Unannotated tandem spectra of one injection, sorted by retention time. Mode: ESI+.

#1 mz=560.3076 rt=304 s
mass: 120.081 126.087 133.088 144.079 173.131 177.110 200.141 201.122 215.140 227.169 229.154 245.076 263.141 283.134 490.290 543.267 557.291 560.307
Intensity: 0.08 0.08 0.15 0.12 0.07 0.10 0.08 0.08 0.09 0.07 0.11 0.07 0.10 0.08 0.07 0.07 0.11 1.00

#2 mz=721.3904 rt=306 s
mass: 120.083 126.056 133.086 136.078 159.088 178.098 187.110 188.111 207.117 229.151 240.123 393.200 437.237 615.333 708.412 719.376 719.412 721.386
Intensity: 0.19 0.16 0.37 0.20 0.19 0.16 0.17 0.15 0.16 0.19 0.16 0.17 0.18 0.23 0.15 0.15 0.15 1.00

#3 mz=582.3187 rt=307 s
mass: 110.072 133.086 134.071 136.072 143.115 144.074 146.097 159.090 160.097 177.110 226.117 261.122 453.241 482.127 488.187 530.504 579.819 582.320
Intensity: 0.05 0.05 0.04 0.04 0.04 0.04 0.04 0.04 0.04 0.07 0.05 0.04 0.04 0.04 0.04 0.04 0.07 1.00

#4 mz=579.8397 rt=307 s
mass: 120.076 129.066 130.065 133.085 137.060 139.060 159.112 166.089 177.111 187.103 210.112 211.103 221.140 226.112 229.152 244.135 373.212 578.320
Intensity: 0.86 0.51 0.51 0.89 0.50 0.48 0.59 0.61 0.84 0.67 0.52 0.54 0.49 0.64 1.00 0.57 0.60 0.54

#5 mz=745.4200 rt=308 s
mass: 101.070 133.085 215.141 239.114 240.097 242.148 257.122 263.136 325.188 352.190 353.177 370.206 371.209 465.277 483.286 484.296 743.398 743.897
Intensity: 0.24 0.24 0.21 0.27 0.64 0.21 0.76 0.35 0.34 0.28 0.66 0.75 0.29 0.48 0.52 0.31 1.00 0.55

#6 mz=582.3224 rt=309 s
mass: 102.072 110.072 124.079 133.087 146.092 164.066 177.109 178.118 180.106 193.103 195.110 201.123 217.117 302.151 303.115 344.228 580.322 582.315
Intensity: 0.19 0.18 0.25 0.89 0.23 0.16 0.29 0.18 0.19 0.20 0.18 0.20 0.22 0.18 0.16 0.16 0.17 1.00

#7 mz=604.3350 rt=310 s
mass: 133.085 144.077 159.094 166.090 168.093 177.111 201.123 215.138 222.144 228.130 237.072 279.173 301.075 375.203 377.224 601.328 602.832 604.334
Intensity: 0.08 0.06 0.04 0.06 0.03 0.07 0.03 0.03 0.03 0.03 0.03 0.03 0.03 0.03 0.05 0.05 0.04 1.00

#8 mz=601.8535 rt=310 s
mass: 102.067 120.080 129.102 133.086 144.078 155.077 166.090 173.127 177.110 188.099 221.132 227.175 262.123 285.117 299.142 356.216 473.249 479.243
Intensity: 0.28 0.28 0.33 0.79 1.00 0.28 0.75 0.33 0.45 0.36 0.44 0.27 0.27 0.29 0.29 0.28 0.28 0.31

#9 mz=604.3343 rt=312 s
mass: 133.086 134.094 136.076 144.079 155.080 159.091 166.090 175.095 177.105 199.104 201.126 210.117 211.145 215.140 230.114 337.219 340.177 604.335
Intensity: 0.19 0.11 0.11 0.11 0.10 0.11 0.10 0.12 0.19 0.18 0.13 0.18 0.12 0.11 0.13 0.13 0.11 1.00

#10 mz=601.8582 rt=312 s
mass: 120.079 123.042 124.077 129.102 133.085 144.077 155.098 177.111 213.159 217.138 221.134 229.119 229.156 231.182 376.731 409.249 429.149 581.292
Intensity: 0.33 0.31 0.54 0.59 1.00 0.46 0.47 0.74 0.34 0.32 0.65 0.61 0.35 0.35 0.46 0.34 0.36 0.31

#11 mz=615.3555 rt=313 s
mass: 102.068 129.102 133.087 136.075 144.077 166.090 177.111 196.147 197.127 214.152 221.138 242.148 258.142 263.139 355.237 468.257 469.252 595.337
Intensity: 0.33 0.20 0.94 0.18 0.56 0.20 0.85 0.23 0.24 0.76 0.35 0.43 0.18 1.00 0.24 0.24 0.20 0.19

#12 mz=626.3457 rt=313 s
mass: 129.102 133.087 136.076 144.078 166.090 177.114 187.142 188.106 210.112 221.136 247.116 466.232 467.250 510.212 623.032 623.849 624.337 626.348
Intensity: 0.02 0.07 0.02 0.06 0.06 0.06 0.03 0.03 0.03 0.03 0.02 0.03 0.02 0.02 0.04 0.04 0.03 1.00

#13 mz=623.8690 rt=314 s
mass: 133.085 144.076 160.093 166.089 177.110 201.121 221.135 311.942 393.969 413.973 448.232 466.232 467.242 475.988 477.990 540.002 558.013 622.028
Intensity: 0.18 0.17 0.04 0.09 0.09 0.04 0.05 0.04 0.10 0.04 0.04 0.05 0.04 0.11 0.05 0.13 0.07 1.00

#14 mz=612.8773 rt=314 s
mass: 102.068 124.081 129.106 133.086 144.078 166.088 177.112 188.101 210.116 221.136 301.150 343.165 344.172 375.194 468.249 469.247 593.330 594.339
Intensity: 0.23 0.20 0.20 0.85 0.46 0.44 1.00 0.29 0.32 0.33 0.28 0.22 0.63 0.20 0.67 0.34 0.40 0.31

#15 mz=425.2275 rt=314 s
mass: 120.081 129.106 133.085 138.030 145.018 159.090 164.068 180.100 186.056 199.097 207.048 222.027 277.094 295.196 298.113 313.206 393.115 423.222
Intensity: 0.69 0.57 0.59 0.94 1.00 0.55 0.61 0.62 0.68 0.54 0.63 0.57 0.70 0.56 0.62 0.55 0.55 0.66

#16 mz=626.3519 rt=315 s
mass: 120.083 129.100 130.065 133.088 144.078 177.114 188.102 201.133 229.118 229.157 349.194 359.168 623.031 623.344 623.854 624.044 624.354 626.349
Intensity: 0.07 0.05 0.04 0.06 0.09 0.10 0.05 0.05 0.04 0.07 0.04 0.05 0.11 0.07 0.04 0.04 0.04 1.00

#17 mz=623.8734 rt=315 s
mass: 129.102 133.087 144.077 166.089 177.112 202.123 263.136 358.134 393.971 413.975 466.240 475.990 477.990 540.008 541.008 558.023 592.315 622.034
Intensity: 0.05 0.06 0.07 0.03 0.13 0.03 0.04 0.04 0.05 0.04 0.05 0.05 0.08 0.13 0.04 0.06 0.04 1.00

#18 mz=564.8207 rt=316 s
mass: 136.076 185.094 187.108 195.111 226.160 227.187 233.129 234.131 254.152 261.124 272.159 274.143 358.175 443.259 471.263 530.292 540.272 558.289
Intensity: 0.50 0.18 1.00 0.17 0.20 0.22 0.17 0.18 0.70 0.27 0.34 0.21 0.34 0.22 0.23 0.17 0.17 0.38

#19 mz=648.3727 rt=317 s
mass: 120.084 133.088 144.080 159.094 166.092 177.116 188.108 196.095 199.097 210.126 263.138 265.170 287.150 393.219 645.361 645.866 646.368 648.372
Intensity: 0.02 0.09 0.05 0.03 0.05 0.08 0.02 0.02 0.02 0.03 0.02 0.02 0.02 0.02 0.04 0.02 0.04 1.00

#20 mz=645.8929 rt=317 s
mass: 120.083 130.073 133.088 134.095 144.079 145.083 155.100 166.092 175.100 177.115 180.109 188.108 210.116 221.141 287.144 567.291 568.307 595.357
Intensity: 0.11 0.15 0.60 0.21 0.43 0.11 0.38 0.40 0.11 1.00 0.18 0.33 0.21 0.11 0.13 0.11 0.11 0.11

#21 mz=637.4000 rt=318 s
mass: 102.074 124.092 133.092 134.098 144.082 146.098 166.094 177.120 199.127 210.123 221.148 240.105 343.144 484.270 510.249 511.252 512.255 635.341
Intensity: 0.41 0.26 1.00 0.23 0.56 0.22 0.26 0.77 0.23 0.22 0.33 0.22 0.25 0.26 0.71 0.27 0.25 0.32

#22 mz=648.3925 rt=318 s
mass: 102.074 133.093 144.086 146.101 155.101 177.120 188.112 221.148 248.150 258.136 263.153 276.145 372.208 389.236 645.394 645.882 646.378 648.390
Intensity: 0.08 0.17 0.07 0.06 0.05 0.22 0.05 0.07 0.15 0.06 0.24 0.12 0.05 0.06 0.05 0.05 0.10 1.00

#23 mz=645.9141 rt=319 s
mass: 102.070 120.086 124.087 129.111 133.092 144.084 146.104 155.106 166.098 177.121 178.125 179.128 180.076 200.148 221.147 286.153 295.178 543.258
Intensity: 0.21 0.16 0.28 0.15 1.00 0.30 0.22 0.38 0.45 0.28 0.15 0.14 0.14 0.16 0.25 0.18 0.16 0.14

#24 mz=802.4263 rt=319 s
mass: 228.144 229.130 246.153 256.156 274.131 284.152 285.152 301.182 315.160 371.189 412.217 413.217 415.219 512.274 529.300 530.306 531.308 802.426
Intensity: 0.16 0.27 0.42 0.43 0.31 0.58 0.11 0.11 0.18 0.17 0.47 0.21 0.10 0.11 1.00 0.32 0.08 0.13

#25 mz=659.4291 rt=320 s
mass: 120.088 129.110 133.096 144.087 161.130 166.100 177.124 178.125 188.116 199.108 214.172 221.154 242.165 287.162 331.204 463.274 595.361 657.410
Intensity: 0.15 0.14 1.00 0.62 0.12 0.26 0.92 0.19 0.24 0.11 0.15 0.39 0.15 0.19 0.14 0.13 0.12 0.15

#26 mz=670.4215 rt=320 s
mass: 102.076 131.079 133.096 144.088 151.046 166.102 175.109 177.124 178.129 188.115 210.133 221.155 229.171 232.141 667.424 667.912 668.419 670.421
Intensity: 0.02 0.02 0.11 0.07 0.02 0.08 0.02 0.10 0.04 0.03 0.02 0.02 0.02 0.02 0.03 0.04 0.02 1.00

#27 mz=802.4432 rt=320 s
mass: 125.081 228.150 229.135 246.160 256.161 274.139 284.158 301.184 315.163 316.168 371.197 412.226 433.259 511.300 529.314 530.315 557.291 802.447
Intensity: 0.16 0.26 0.20 0.45 0.60 0.36 0.85 0.19 0.16 0.12 0.10 0.54 0.10 0.13 1.00 0.60 0.17 0.10

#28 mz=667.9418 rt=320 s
mass: 102.074 120.087 130.119 133.096 134.102 144.087 155.110 166.101 175.126 177.123 178.128 181.071 188.114 210.132 221.153 222.160 232.153 265.178
Intensity: 0.17 0.10 0.13 1.00 0.10 0.63 0.24 0.47 0.12 0.47 0.10 0.11 0.33 0.15 0.31 0.12 0.18 0.11

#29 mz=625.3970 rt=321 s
mass: 126.100 301.170 302.178 329.169 343.186 344.193 345.195 408.248 466.259 468.277 469.280 470.284 593.366 594.372 595.377 622.067 623.072 625.402
Intensity: 0.03 0.14 0.03 0.05 0.14 0.37 0.12 0.04 0.04 1.00 0.32 0.05 0.54 0.22 0.06 0.12 0.03 0.03

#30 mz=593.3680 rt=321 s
mass: 120.090 126.101 164.081 272.157 285.176 332.187 343.185 343.237 344.193 345.196 346.199 468.276 468.371 469.283 470.291 471.294 591.348 593.367
Intensity: 0.02 0.02 0.02 0.03 0.04 0.02 0.61 0.03 1.00 0.29 0.06 0.21 0.02 0.20 0.29 0.06 0.03 0.41

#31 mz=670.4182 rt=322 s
mass: 102.075 111.080 120.089 124.087 133.094 134.099 144.086 146.107 155.108 166.101 173.137 177.122 178.123 188.115 221.149 667.400 667.912 670.415
Intensity: 0.13 0.06 0.06 0.16 0.56 0.08 0.16 0.08 0.14 0.11 0.07 0.29 0.07 0.08 0.09 0.08 0.14 1.00

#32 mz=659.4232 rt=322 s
mass: 120.089 124.087 129.108 133.095 144.085 166.097 177.122 188.117 201.134 221.152 227.192 229.173 284.213 301.149 310.211 342.221 499.290 657.320
Intensity: 0.23 0.26 0.23 0.69 0.51 0.59 1.00 0.23 0.26 0.30 0.23 0.23 0.19 0.22 0.20 0.22 0.26 0.19

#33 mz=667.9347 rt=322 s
mass: 102.073 110.079 111.077 124.088 131.085 133.094 134.101 136.086 144.086 146.102 155.108 159.105 166.103 167.083 177.120 188.114 199.135 447.270
Intensity: 0.46 0.09 0.10 0.41 0.13 1.00 0.09 0.09 0.19 0.22 0.40 0.12 0.08 0.08 0.55 0.09 0.09 0.07

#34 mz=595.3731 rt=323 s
mass: 126.097 166.093 180.109 285.172 303.181 328.189 343.179 344.187 345.194 346.198 468.268 469.275 470.284 471.287 472.285 593.358 595.373
Intensity: 0.04 0.07 0.05 0.03 0.03 0.02 0.32 0.59 0.74 0.15 0.12 0.12 1.00 0.30 0.05 0.15 0.56

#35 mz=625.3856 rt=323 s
mass: 126.098 180.108 285.171 289.164 301.167 302.169 329.163 343.180 344.186 345.190 468.268 469.271 470.274 593.357 594.360 595.364 622.055 623.060
Intensity: 0.04 0.03 0.03 0.03 0.19 0.05 0.09 0.17 0.45 0.13 1.00 0.44 0.07 0.80 0.28 0.08 0.09 0.04

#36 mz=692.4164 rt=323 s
mass: 102.070 110.077 133.092 134.095 136.080 144.084 166.096 168.123 177.118 188.111 210.122 221.148 303.150 435.239 689.407 689.911 690.406 692.417
Intensity: 0.03 0.02 0.11 0.02 0.03 0.06 0.05 0.02 0.04 0.04 0.04 0.03 0.02 0.02 0.03 0.03 0.04 1.00

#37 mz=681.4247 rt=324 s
mass: 102.071 124.087 129.111 133.092 134.098 144.083 159.104 166.097 171.116 173.132 177.120 211.151 215.146 221.147 232.139 243.151 397.251 657.401
Intensity: 0.18 0.16 0.10 1.00 0.13 0.50 0.14 0.23 0.13 0.10 0.81 0.10 0.11 0.25 0.10 0.13 0.12 0.11

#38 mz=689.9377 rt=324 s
mass: 102.075 113.068 117.095 133.092 134.096 136.083 144.082 146.099 155.105 159.099 166.096 177.119 188.110 210.126 221.146 246.114 284.155 293.173
Intensity: 0.31 0.16 0.14 1.00 0.14 0.16 0.51 0.15 0.14 0.17 0.30 0.79 0.32 0.26 0.30 0.15 0.23 0.13

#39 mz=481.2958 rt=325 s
mass: 133.092 144.082 173.139 177.118 182.066 187.154 201.137 233.077 233.161 240.120 243.146 277.105 309.193 315.242 345.217 351.209 375.265 385.247
Intensity: 0.78 0.85 0.64 0.57 0.57 0.46 0.45 0.66 0.64 0.44 0.60 0.56 0.59 1.00 0.44 0.45 0.75 0.45

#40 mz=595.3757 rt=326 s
mass: 126.097 166.093 180.109 303.181 344.185 345.195 346.197 347.199 470.285 471.287 472.289 595.374
Intensity: 0.03 0.06 0.03 0.02 0.05 0.59 0.14 0.02 1.00 0.26 0.04 0.53

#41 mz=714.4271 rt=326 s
mass: 122.068 133.092 134.095 144.082 166.097 175.100 177.120 188.113 199.130 215.147 221.146 245.141 254.150 711.412 711.917 712.425 712.923 714.429
Intensity: 0.02 0.09 0.02 0.15 0.07 0.02 0.09 0.05 0.02 0.04 0.05 0.02 0.02 0.05 0.02 0.04 0.03 1.00

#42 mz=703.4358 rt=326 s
mass: 102.073 111.076 120.084 124.087 133.091 144.082 155.102 159.108 166.098 175.104 177.118 178.123 188.110 199.132 280.184 305.168 403.158 551.326
Intensity: 0.32 0.12 0.15 0.12 1.00 0.68 0.14 0.13 0.35 0.12 0.88 0.14 0.28 0.13 0.11 0.11 0.13 0.13

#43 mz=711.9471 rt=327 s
mass: 102.072 111.077 122.069 124.086 133.092 134.096 144.083 155.102 166.097 175.106 177.119 188.109 210.126 211.132 215.151 221.146 222.150 435.236
Intensity: 0.14 0.19 0.14 0.19 1.00 0.22 0.76 0.16 0.50 0.18 0.94 0.24 0.36 0.13 0.20 0.36 0.19 0.13

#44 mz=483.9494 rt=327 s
mass: 102.072 124.085 131.079 133.091 144.085 166.095 177.119 189.049 221.146 233.162 277.109 349.196 365.161 393.223 481.281 481.942 482.278 483.950
Intensity: 0.24 0.35 0.12 1.00 0.32 0.12 0.68 0.13 0.32 0.13 0.20 0.14 0.14 0.15 0.16 0.19 0.34 0.34

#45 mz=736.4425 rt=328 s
mass: 117.094 131.074 133.092 144.081 166.096 177.119 188.109 197.137 210.123 221.147 232.137 265.126 265.176 491.237 733.432 733.937 734.439 736.443
Intensity: 0.02 0.02 0.15 0.07 0.08 0.08 0.03 0.02 0.03 0.03 0.03 0.01 0.02 0.02 0.04 0.03 0.03 1.00

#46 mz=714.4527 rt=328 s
mass: 102.071 111.079 124.086 133.092 134.095 144.082 146.100 155.106 175.103 177.119 178.122 188.108 199.133 221.146 239.122 342.214 711.415 712.429
Intensity: 0.29 0.08 0.20 1.00 0.14 0.31 0.24 0.19 0.09 0.65 0.08 0.10 0.08 0.22 0.07 0.07 0.08 0.08

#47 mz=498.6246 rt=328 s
mass: 102.072 124.086 133.091 144.083 146.097 160.053 166.097 177.118 189.050 207.062 218.107 221.147 233.082 251.091 277.106 321.134 419.241 496.953
Intensity: 0.18 0.16 1.00 0.53 0.14 0.22 0.41 0.72 0.20 0.17 0.17 0.31 0.29 0.18 0.23 0.14 0.16 0.89

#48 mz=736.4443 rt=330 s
mass: 102.072 117.092 124.085 131.073 133.091 134.095 144.084 146.100 155.102 166.096 175.102 177.119 188.113 199.131 221.145 265.177 733.438 736.441
Intensity: 0.11 0.06 0.14 0.05 0.49 0.11 0.08 0.07 0.08 0.09 0.09 0.31 0.07 0.05 0.10 0.05 0.07 1.00

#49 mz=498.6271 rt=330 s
mass: 102.073 124.087 133.092 144.082 146.100 147.042 155.105 166.096 168.112 177.119 178.121 221.148 265.176 349.194 393.224 437.249 481.278 496.954
Intensity: 0.26 0.31 1.00 0.39 0.14 0.09 0.13 0.20 0.08 0.92 0.09 0.14 0.08 0.14 0.13 0.11 0.10 0.12

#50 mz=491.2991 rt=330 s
mass: 102.073 117.098 124.086 133.091 134.094 144.082 146.101 155.106 159.108 166.097 174.077 175.103 177.119 178.122 196.153 221.146 263.149 481.284
Intensity: 0.34 0.07 0.28 1.00 0.06 0.13 0.15 0.07 0.09 0.08 0.05 0.07 0.40 0.07 0.06 0.08 0.11 0.04

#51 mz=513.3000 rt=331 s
mass: 133.092 138.038 144.082 147.043 160.051 166.096 174.078 177.119 189.051 204.079 207.059 221.145 233.079 251.088 259.094 277.103 511.293 513.299
Intensity: 0.46 0.09 0.34 0.12 0.11 0.29 0.10 0.34 0.11 0.09 0.12 0.10 0.25 0.11 0.10 0.10 0.66 1.00

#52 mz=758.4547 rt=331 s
mass: 120.087 124.087 133.091 134.093 144.083 166.097 175.100 177.118 181.051 188.108 210.124 221.146 229.163 232.143 245.184 755.440 755.950 758.455
Intensity: 0.02 0.01 0.07 0.02 0.11 0.08 0.02 0.09 0.02 0.06 0.04 0.05 0.02 0.02 0.01 0.06 0.02 1.00

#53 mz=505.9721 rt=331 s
mass: 102.071 124.084 133.091 134.092 137.069 138.037 139.057 144.082 146.098 152.065 155.105 166.096 174.079 177.118 178.122 188.109 221.146 393.222
Intensity: 0.43 0.21 1.00 0.11 0.12 0.13 0.22 0.56 0.19 0.20 0.16 0.39 0.35 0.70 0.15 0.19 0.15 0.11

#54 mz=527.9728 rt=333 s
mass: 133.091 138.037 144.081 160.052 166.095 177.118 182.066 188.109 210.121 221.144 232.136 233.078 251.087 262.131 375.209 525.968 526.303 527.972
Intensity: 0.35 0.09 0.39 0.08 0.20 0.26 0.06 0.11 0.07 0.10 0.06 0.11 0.06 0.06 0.08 0.51 0.41 1.00

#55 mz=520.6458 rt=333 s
mass: 102.071 124.085 133.090 139.055 144.082 152.065 155.103 166.094 174.078 175.098 177.118 188.108 196.091 210.122 221.144 240.120 262.132 481.277
Intensity: 0.17 0.16 1.00 0.17 0.58 0.18 0.11 0.33 0.23 0.11 0.95 0.24 0.12 0.18 0.26 0.10 0.10 0.14

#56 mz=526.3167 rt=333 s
mass: 124.084 133.090 137.067 138.036 144.081 152.064 166.094 174.077 177.118 188.110 189.049 196.091 218.104 221.144 233.076 240.118 251.088 277.104
Intensity: 0.16 0.89 0.17 0.17 0.87 0.14 0.65 0.23 1.00 0.21 0.14 0.15 0.14 0.19 0.32 0.20 0.17 0.27

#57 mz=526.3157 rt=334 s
mass: 102.071 124.084 131.074 133.090 144.081 146.096 155.103 166.094 168.111 177.117 178.122 188.106 221.144 233.077 349.190 393.220 437.244 481.274
Intensity: 0.27 0.26 0.08 1.00 0.38 0.22 0.11 0.29 0.08 0.59 0.07 0.12 0.21 0.09 0.10 0.09 0.12 0.08

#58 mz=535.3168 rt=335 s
mass: 102.071 124.084 133.089 134.093 139.054 144.080 146.095 152.061 166.093 174.074 175.097 177.115 178.119 188.107 196.090 210.122 221.142 393.220
Intensity: 0.20 0.18 1.00 0.12 0.10 0.78 0.11 0.12 0.37 0.14 0.10 0.81 0.11 0.26 0.12 0.17 0.19 0.16

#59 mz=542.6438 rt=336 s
mass: 102.070 124.084 131.071 133.089 144.080 166.093 177.115 178.119 182.062 188.107 210.120 221.142 232.133 233.074 277.100 540.635 540.971 542.643
Intensity: 0.08 0.07 0.05 0.25 0.25 0.20 0.29 0.06 0.06 0.12 0.10 0.09 0.05 0.07 0.07 0.30 0.35 1.00

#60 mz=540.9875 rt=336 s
mass: 102.069 124.084 133.089 138.035 144.080 146.096 166.093 174.076 177.116 178.119 188.106 196.090 210.122 221.142 233.076 277.101 349.190 393.216
Intensity: 0.12 0.16 1.00 0.12 0.58 0.14 0.48 0.10 0.67 0.10 0.16 0.12 0.14 0.24 0.16 0.13 0.10 0.11

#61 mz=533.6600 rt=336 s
mass: 102.070 124.084 131.071 133.089 134.094 137.068 139.055 144.080 146.098 155.102 166.093 174.076 177.116 188.106 196.089 210.114 221.143 277.101
Intensity: 0.29 0.16 0.07 1.00 0.10 0.11 0.08 0.28 0.17 0.11 0.22 0.06 0.53 0.14 0.07 0.06 0.16 0.05

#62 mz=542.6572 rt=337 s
mass: 102.070 124.083 133.088 144.079 146.096 155.101 166.092 168.109 177.115 188.105 221.142 349.190 393.215 437.243 481.270 525.294 540.633 540.968
Intensity: 0.34 0.26 1.00 0.38 0.24 0.15 0.31 0.12 0.74 0.12 0.24 0.10 0.11 0.12 0.10 0.09 0.12 0.13

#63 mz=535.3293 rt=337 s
mass: 102.070 111.076 117.093 124.083 131.070 133.088 134.092 144.079 146.096 155.101 159.103 166.093 168.108 175.099 177.115 188.105 221.141 283.178
Intensity: 0.47 0.05 0.05 0.29 0.05 1.00 0.09 0.12 0.24 0.19 0.04 0.08 0.04 0.04 0.57 0.05 0.08 0.04

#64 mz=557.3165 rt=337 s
mass: 124.083 133.088 138.035 144.079 160.047 166.092 177.115 188.106 189.045 210.118 221.141 233.075 251.082 277.100 540.637 555.312 555.646 557.315
Intensity: 0.05 0.23 0.05 0.20 0.04 0.12 0.22 0.14 0.04 0.06 0.07 0.05 0.04 0.04 0.04 0.32 0.28 1.00

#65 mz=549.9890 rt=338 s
mass: 102.070 124.082 133.088 137.065 144.079 146.096 152.062 155.100 166.092 174.074 177.115 188.105 199.096 210.119 221.142 232.131 265.165 525.292
Intensity: 0.20 0.17 1.00 0.10 0.64 0.15 0.12 0.09 0.49 0.10 0.76 0.19 0.11 0.18 0.21 0.10 0.10 0.10

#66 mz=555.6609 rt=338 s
mass: 102.070 124.082 133.088 134.093 138.035 144.079 152.061 155.101 166.092 177.114 188.106 210.119 221.141 232.131 233.073 331.178 437.242 525.298
Intensity: 0.17 0.12 1.00 0.12 0.18 0.63 0.11 0.11 0.61 0.83 0.17 0.16 0.26 0.15 0.12 0.10 0.12 0.11

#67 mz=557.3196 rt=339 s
mass: 102.070 124.082 133.088 134.090 144.079 146.096 155.101 166.093 168.109 177.114 188.105 221.140 349.185 481.267 525.294 555.308 555.645 557.314
Intensity: 0.28 0.20 1.00 0.10 0.45 0.23 0.13 0.21 0.10 0.68 0.23 0.21 0.10 0.11 0.10 0.21 0.18 0.74

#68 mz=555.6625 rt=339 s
mass: 102.070 124.082 131.070 133.088 144.078 146.096 155.100 166.091 168.107 175.097 177.114 188.104 221.141 349.187 393.211 437.240 481.268 525.296
Intensity: 0.32 0.31 0.07 1.00 0.34 0.18 0.17 0.20 0.09 0.09 0.61 0.08 0.18 0.09 0.09 0.08 0.08 0.08

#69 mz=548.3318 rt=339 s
mass: 102.069 111.075 115.077 117.094 124.083 131.070 133.088 134.091 144.079 146.095 155.101 166.091 168.108 175.098 177.114 178.117 188.105 221.139
Intensity: 0.57 0.07 0.05 0.04 0.34 0.05 1.00 0.06 0.19 0.19 0.14 0.07 0.04 0.04 0.55 0.06 0.05 0.12

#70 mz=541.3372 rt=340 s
mass: 102.070 124.083 131.072 133.088 134.088 144.078 146.093 155.102 166.092 175.097 177.115 178.118 188.103 210.121 221.142 393.213 481.265 525.288
Intensity: 0.51 0.20 0.08 1.00 0.09 0.33 0.18 0.10 0.30 0.09 0.60 0.13 0.10 0.08 0.10 0.12 0.08 0.12

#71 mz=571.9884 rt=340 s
mass: 102.069 124.082 133.087 144.078 160.047 166.091 177.113 188.103 189.043 210.117 221.140 232.130 277.097 375.201 569.316 569.981 570.313 571.987
Intensity: 0.07 0.05 0.34 0.26 0.05 0.21 0.32 0.13 0.04 0.05 0.10 0.06 0.05 0.04 0.05 0.24 0.24 1.00

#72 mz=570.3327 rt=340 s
mass: 102.069 124.082 131.070 133.087 134.091 144.078 146.095 155.100 166.090 174.073 177.114 178.116 188.104 210.117 221.140 232.132 481.265 525.290
Intensity: 0.23 0.21 0.11 0.90 0.15 0.74 0.18 0.22 0.47 0.13 1.00 0.11 0.21 0.19 0.28 0.18 0.11 0.11

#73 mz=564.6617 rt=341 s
mass: 102.069 124.082 131.071 133.087 134.092 144.078 146.095 155.100 166.091 168.108 175.094 177.113 178.116 188.104 196.086 210.116 221.138 232.131
Intensity: 0.39 0.23 0.07 1.00 0.08 0.35 0.14 0.20 0.18 0.07 0.06 0.58 0.06 0.11 0.07 0.06 0.14 0.07

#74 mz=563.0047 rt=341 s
mass: 102.069 111.074 117.092 124.082 131.069 133.087 134.091 144.078 146.095 155.101 166.090 168.109 175.094 177.114 178.117 188.103 196.088 221.139
Intensity: 0.39 0.06 0.04 0.25 0.05 1.00 0.05 0.25 0.16 0.21 0.11 0.07 0.05 0.56 0.06 0.08 0.04 0.11

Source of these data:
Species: Homo sapiens
Mass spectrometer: maXis
Study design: MS/MS data were collected from human stool samples in a time course study.
Method: maXis instrument, MS/MS
Material: stool
Title: Human Stool Study from Human Stool
